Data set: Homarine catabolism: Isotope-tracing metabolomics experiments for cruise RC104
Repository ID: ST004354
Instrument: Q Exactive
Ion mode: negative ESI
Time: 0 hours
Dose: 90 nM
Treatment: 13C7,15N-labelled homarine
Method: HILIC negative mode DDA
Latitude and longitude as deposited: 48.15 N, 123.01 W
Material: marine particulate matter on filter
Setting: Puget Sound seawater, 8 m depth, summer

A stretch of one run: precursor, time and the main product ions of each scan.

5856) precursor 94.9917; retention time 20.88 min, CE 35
tall [over 33%]: 76.969, 94.992 | short [up to 8%]: 68.013, 78.918

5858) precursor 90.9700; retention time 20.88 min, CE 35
tall [over 33%]: 90.970 | medium [8 to 33%]: 74.990 | short [up to 8%]: 50.002, 65.013, 64.005, 64.018, 67.013

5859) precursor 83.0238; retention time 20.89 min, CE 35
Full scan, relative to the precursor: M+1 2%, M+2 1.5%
tall [over 33%]: 83.024 | short [up to 8%]: 65.013, 68.000, 56.000

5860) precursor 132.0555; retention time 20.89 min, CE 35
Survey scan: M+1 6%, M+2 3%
tall [over 33%]: 91.029, 132.056, 67.029 | medium [8 to 33%]: 105.045, 81.045, 65.013, 74.993 | short [up to 8%]: 64.018, 77.013, 50.002, 93.000, 90.017, 106.040, 58.029, 90.034, 89.013, 116.875, 105.019

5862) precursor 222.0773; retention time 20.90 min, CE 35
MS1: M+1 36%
tall [over 33%]: 74.993, 208.948 | medium [8 to 33%]: 76.990, 156.942, 208.937, 148.961, 222.078, 195.957, 195.067, 217.953, 191.974, 217.914, 186.959, 199.947, 213.940, 83.043, 61.951, 78.966, 76.083, 74.103, 111.975, 56.890

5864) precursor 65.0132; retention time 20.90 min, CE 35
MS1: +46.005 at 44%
tall [over 33%]: 65.013 | short [up to 8%]: 64.005

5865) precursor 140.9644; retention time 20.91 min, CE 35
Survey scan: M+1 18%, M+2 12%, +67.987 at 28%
tall [over 33%]: 74.993 | short [up to 8%]: 63.961, 99.055, 140.965, 114.009, 75.993, 76.997

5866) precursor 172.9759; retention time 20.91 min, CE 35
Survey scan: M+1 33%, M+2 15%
tall [over 33%]: 132.983, 172.976, 74.993 | medium [8 to 33%]: 154.959, 132.056, 146.035, 90.970 | short [up to 8%]: 65.013, 154.947, 119.024, 91.029, 133.984, 131.035, 106.040, 67.029, 146.071, 81.045, 105.045, 65.997, 130.040, 118.040, 75.993, 131.081, 66.008, 108.055, 76.997

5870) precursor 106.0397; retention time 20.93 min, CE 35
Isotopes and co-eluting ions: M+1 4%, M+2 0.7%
tall [over 33%]: 106.040 | medium [8 to 33%]: 65.013, 64.018 | short [up to 8%]: 79.029, 71.077, 75.898, 77.067

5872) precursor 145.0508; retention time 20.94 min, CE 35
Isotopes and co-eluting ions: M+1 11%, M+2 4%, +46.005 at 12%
tall [over 33%]: 118.040, 145.051 | medium [8 to 33%]: 77.013 | short [up to 8%]: 65.013, 64.018, 105.032, 103.933, 103.029, 90.008, 96.128, 58.944, 54.062, 51.076

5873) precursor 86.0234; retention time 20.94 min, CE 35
tall [over 33%]: 86.024 | short [up to 8%]: 79.258, 72.681, 63.760, 68.895, 72.653, 72.573

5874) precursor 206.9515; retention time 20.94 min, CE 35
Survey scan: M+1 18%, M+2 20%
tall [over 33%]: 206.952 | short [up to 8%]: 132.983, 74.993, 188.941

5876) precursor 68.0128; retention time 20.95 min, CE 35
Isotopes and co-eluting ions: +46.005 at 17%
tall [over 33%]: 68.013, 50.002 | short [up to 8%]: 65.997

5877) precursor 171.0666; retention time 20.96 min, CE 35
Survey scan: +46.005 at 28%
tall [over 33%]: 171.067, 144.056, 65.013 | medium [8 to 33%]: 105.045, 89.013, 130.040, 81.045, 129.045 | short [up to 8%]: 106.040, 144.019, 127.075, 91.029, 153.996, 116.024, 118.040, 148.961, 145.051, 90.009, 91.043, 159.013, 145.040, 78.023

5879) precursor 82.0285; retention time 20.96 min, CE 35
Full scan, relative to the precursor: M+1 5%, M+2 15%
tall [over 33%]: 82.029 | medium [8 to 33%]: 65.997 | short [up to 8%]: 64.018, 66.009, 55.018

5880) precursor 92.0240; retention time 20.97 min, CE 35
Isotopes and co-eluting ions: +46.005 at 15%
tall [over 33%]: 65.013, 92.024 | short [up to 8%]: 50.002, 51.006, 64.018, 64.005

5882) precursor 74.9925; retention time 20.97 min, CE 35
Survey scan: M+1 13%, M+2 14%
tall [over 33%]: 74.993

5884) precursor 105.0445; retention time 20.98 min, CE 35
tall [over 33%]: 105.045 | medium [8 to 33%]: 64.018 | short [up to 8%]: 65.013, 78.034, 60.910, 51.072

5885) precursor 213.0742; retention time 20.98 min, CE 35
tall [over 33%]: 213.078 | medium [8 to 33%]: 64.969, 149.115, 63.961 | short [up to 8%]: 147.100, 142.004, 93.053, 141.001, 92.049, 136.043, 157.015, 137.046, 148.112, 65.968, 156.012, 146.097, 66.965, 94.037

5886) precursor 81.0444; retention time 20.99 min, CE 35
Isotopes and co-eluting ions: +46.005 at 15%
tall [over 33%]: 81.045 | medium [8 to 33%]: 65.013 | short [up to 8%]: 64.018, 78.958, 77.088, 64.034

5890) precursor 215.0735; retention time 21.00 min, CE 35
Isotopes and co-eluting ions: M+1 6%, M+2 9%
tall [over 33%]: 215.074 | medium [8 to 33%]: 66.965, 148.961, 149.116, 65.957 | short [up to 8%]: 147.100, 174.940, 144.008, 144.000, 192.951, 93.053, 142.997, 138.039, 74.993, 132.983, 159.011, 188.953, 92.049, 158.007, 139.042, 174.066, 65.013, 171.019, 105.044, 173.046, 192.971, 172.003, 188.082

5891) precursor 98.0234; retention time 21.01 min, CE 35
tall [over 33%]: 98.023 | short [up to 8%]: 66.008, 70.029, 80.024

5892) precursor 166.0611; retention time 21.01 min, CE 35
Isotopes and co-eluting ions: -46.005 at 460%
tall [over 33%]: 79.956 | medium [8 to 33%]: 124.050, 97.040, 81.045, 82.040, 74.993 | short [up to 8%]: 123.055, 80.964, 65.013, 139.050, 83.024, 150.008, 67.029, 109.039, 125.035, 121.040, 92.967, 75.098, 134.135, 54.958, 76.875, 142.976

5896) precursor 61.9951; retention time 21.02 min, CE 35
tall [over 33%]: 61.987, 61.995 | short [up to 8%]: 60.992

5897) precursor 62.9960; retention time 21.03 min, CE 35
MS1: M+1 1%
tall [over 33%]: 62.996 | short [up to 8%]: 60.992

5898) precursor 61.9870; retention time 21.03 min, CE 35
tall [over 33%]: 61.987, 61.995 | short [up to 8%]: 60.992

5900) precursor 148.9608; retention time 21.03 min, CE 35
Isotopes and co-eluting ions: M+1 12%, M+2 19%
tall [over 33%]: 148.961, 74.993 | short [up to 8%]: 106.040, 65.997, 75.993, 81.045, 121.051, 122.035, 65.013, 107.024, 121.039, 127.166, 90.970, 94.111

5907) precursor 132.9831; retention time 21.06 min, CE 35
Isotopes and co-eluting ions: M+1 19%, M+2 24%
tall [over 33%]: 132.983 | short [up to 8%]: 74.993, 91.029, 106.040, 65.013, 93.000, 67.029, 92.032, 82.040, 105.045, 92.024, 64.018

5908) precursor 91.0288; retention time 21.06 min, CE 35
tall [over 33%]: 91.029 | medium [8 to 33%]: 50.002, 74.989 | short [up to 8%]: 64.018, 65.013, 59.966, 69.934, 62.965

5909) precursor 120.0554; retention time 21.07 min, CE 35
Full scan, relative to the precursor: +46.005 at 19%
tall [over 33%]: 120.056 | short [up to 8%]: 94.992, 79.029, 65.013, 93.008, 65.997, 105.032, 66.900, 66.944

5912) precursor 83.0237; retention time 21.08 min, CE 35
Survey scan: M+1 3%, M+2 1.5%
tall [over 33%]: 83.024 | short [up to 8%]: 65.013, 68.000

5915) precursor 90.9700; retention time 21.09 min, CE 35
tall [over 33%]: 90.970 | medium [8 to 33%]: 50.002, 74.990 | short [up to 8%]: 64.018, 75.961, 59.966, 73.960

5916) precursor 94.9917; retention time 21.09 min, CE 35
tall [over 33%]: 76.969, 94.992 | short [up to 8%]: 68.013, 78.918

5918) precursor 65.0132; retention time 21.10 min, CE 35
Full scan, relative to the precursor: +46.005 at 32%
tall [over 33%]: 65.013 | short [up to 8%]: 64.005

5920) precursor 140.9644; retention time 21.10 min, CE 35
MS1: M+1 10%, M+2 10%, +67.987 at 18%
tall [over 33%]: 74.993 | short [up to 8%]: 63.961, 99.055, 140.965, 114.009, 75.993, 93.033, 111.019

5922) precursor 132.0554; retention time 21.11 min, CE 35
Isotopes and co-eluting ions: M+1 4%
tall [over 33%]: 91.029, 132.056, 67.029 | medium [8 to 33%]: 105.045, 81.045, 65.013, 74.993 | short [up to 8%]: 64.018, 50.002, 90.016, 77.013, 106.040, 90.034, 58.029, 93.000, 89.980, 112.000, 50.038

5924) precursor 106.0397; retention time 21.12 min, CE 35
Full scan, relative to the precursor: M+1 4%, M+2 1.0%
tall [over 33%]: 106.040 | medium [8 to 33%]: 65.013, 64.018 | short [up to 8%]: 104.109, 59.043

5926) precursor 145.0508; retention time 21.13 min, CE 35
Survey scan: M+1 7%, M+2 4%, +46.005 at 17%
tall [over 33%]: 118.040, 145.051 | medium [8 to 33%]: 77.013 | short [up to 8%]: 64.018, 65.013, 105.032, 91.029, 104.024, 92.024, 105.045, 90.008, 50.002, 89.915, 138.992, 117.045, 90.929, 89.882

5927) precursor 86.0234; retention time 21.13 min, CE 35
tall [over 33%]: 86.023 | short [up to 8%]: 77.963, 75.892, 51.948, 51.938, 83.118, 54.002, 79.010

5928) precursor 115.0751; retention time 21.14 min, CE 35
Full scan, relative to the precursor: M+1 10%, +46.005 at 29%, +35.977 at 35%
tall [over 33%]: 115.075, 74.993, 73.039 | medium [8 to 33%]: 71.049, 89.013, 71.013 | short [up to 8%]: 59.013

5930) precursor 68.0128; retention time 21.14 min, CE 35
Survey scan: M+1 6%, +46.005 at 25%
tall [over 33%]: 68.013, 50.002 | short [up to 8%]: 65.997

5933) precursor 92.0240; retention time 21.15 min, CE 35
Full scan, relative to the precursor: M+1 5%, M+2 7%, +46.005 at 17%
tall [over 33%]: 65.013, 92.024 | short [up to 8%]: 50.002, 64.018, 51.006, 65.997

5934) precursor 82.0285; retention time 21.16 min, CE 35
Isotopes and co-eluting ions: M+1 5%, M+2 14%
tall [over 33%]: 82.029 | medium [8 to 33%]: 65.997 | short [up to 8%]: 66.008, 64.018, 53.001, 57.006

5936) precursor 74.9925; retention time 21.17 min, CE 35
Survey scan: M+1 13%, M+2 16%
tall [over 33%]: 74.993

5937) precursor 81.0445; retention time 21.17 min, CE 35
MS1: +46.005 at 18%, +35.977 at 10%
tall [over 33%]: 81.045 | medium [8 to 33%]: 65.013 | short [up to 8%]: 64.018, 72.930, 72.937

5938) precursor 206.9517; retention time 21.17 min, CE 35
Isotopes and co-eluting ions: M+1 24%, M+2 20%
tall [over 33%]: 206.952 | short [up to 8%]: 132.983, 74.993, 188.941

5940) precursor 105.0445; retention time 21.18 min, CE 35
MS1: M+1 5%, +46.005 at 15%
tall [over 33%]: 105.045 | medium [8 to 33%]: 64.018 | short [up to 8%]: 65.013, 78.034, 90.970, 63.005

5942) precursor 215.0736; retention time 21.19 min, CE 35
tall [over 33%]: 215.074 | medium [8 to 33%]: 66.965, 148.961, 149.115, 65.957, 147.100 | short [up to 8%]: 174.940, 144.000, 144.008, 93.053, 142.996, 192.951, 74.993, 132.983, 92.049, 138.039, 159.011, 188.953, 139.042, 158.007, 171.019, 172.003, 136.023, 64.969, 106.040, 120.056, 192.971, 65.013

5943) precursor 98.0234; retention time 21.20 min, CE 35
tall [over 33%]: 98.024 | short [up to 8%]: 66.009, 70.029, 80.024, 68.013, 83.042

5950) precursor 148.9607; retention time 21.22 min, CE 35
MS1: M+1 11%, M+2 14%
tall [over 33%]: 148.961, 74.993 | short [up to 8%]: 106.040, 122.035, 107.024, 75.993, 65.997, 90.970, 81.045, 65.013, 76.997

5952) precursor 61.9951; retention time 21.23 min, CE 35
tall [over 33%]: 61.987, 61.995 | short [up to 8%]: 60.992
